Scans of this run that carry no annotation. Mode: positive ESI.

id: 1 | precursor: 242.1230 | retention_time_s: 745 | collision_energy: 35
# Product m/z  Relative intensity
79.9708  1000
END

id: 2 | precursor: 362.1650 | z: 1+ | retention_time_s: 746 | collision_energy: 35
# Product m/z  Relative intensity
135.1583  166
193.1764  230
212.0952  243
245.0769  187
281.0570  1000
286.7571  143
326.0604  176
360.1665  164
END

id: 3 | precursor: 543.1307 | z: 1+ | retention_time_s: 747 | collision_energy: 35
# Product m/z  Relative intensity
363.1311  69
381.1555  1000
END

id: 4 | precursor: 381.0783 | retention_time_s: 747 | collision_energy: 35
# Product m/z  Relative intensity
157.9118  40
200.8729  368
219.0352  1000
235.2090  51
282.9520  48
301.1228  45
321.1141  70
363.1914  66
END

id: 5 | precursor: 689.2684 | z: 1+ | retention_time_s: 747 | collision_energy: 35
# Product m/z  Relative intensity
347.1097  54
355.7723  59
435.2042  185
436.0999  171
516.4260  1000
517.3098  484
518.2166  69
527.5798  97
END

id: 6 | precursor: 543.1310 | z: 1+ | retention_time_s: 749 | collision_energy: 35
# Product m/z  Relative intensity
381.0618  1000
END

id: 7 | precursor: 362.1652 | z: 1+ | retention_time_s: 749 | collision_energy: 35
# Product m/z  Relative intensity
182.9795  157
198.1545  113
265.0646  186
272.1487  1000
303.2315  127
344.2919  716
END

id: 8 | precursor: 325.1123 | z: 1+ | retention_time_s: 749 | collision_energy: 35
# Product m/z  Relative intensity
268.1466  1000
269.1397  255
END

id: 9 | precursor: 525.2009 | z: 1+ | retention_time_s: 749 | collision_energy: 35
# Product m/z  Relative intensity
190.9681  49
343.1018  71
363.0720  1000
364.4061  112
434.3463  281
443.4799  578
444.2260  351
444.8355  356
489.1473  43
END

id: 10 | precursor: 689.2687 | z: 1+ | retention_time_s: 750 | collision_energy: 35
# Product m/z  Relative intensity
347.4019  77
406.7191  46
435.4854  186
436.4507  618
437.2407  88
516.7523  1000
527.1935  540
END

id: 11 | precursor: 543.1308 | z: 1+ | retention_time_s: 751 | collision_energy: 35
# Product m/z  Relative intensity
363.1809  46
381.0535  1000
END

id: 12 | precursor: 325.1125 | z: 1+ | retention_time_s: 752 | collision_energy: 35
# Product m/z  Relative intensity
126.9400  44
144.9398  96
162.9430  250
258.8522  56
268.1703  1000
269.1140  215
271.0974  106
288.9075  366
306.9387  75
END

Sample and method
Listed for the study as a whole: Petroselinum crispum, blank sample
Acquired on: LTQ-FT (Thermo Fisher Scientific)
Sample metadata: organism: Petroselinum crispum; treatment: greenhouse grown, 34S labeled; tissue: shoot; cultivar: Paramount
Data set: LC-MS analysis of parsley
Repository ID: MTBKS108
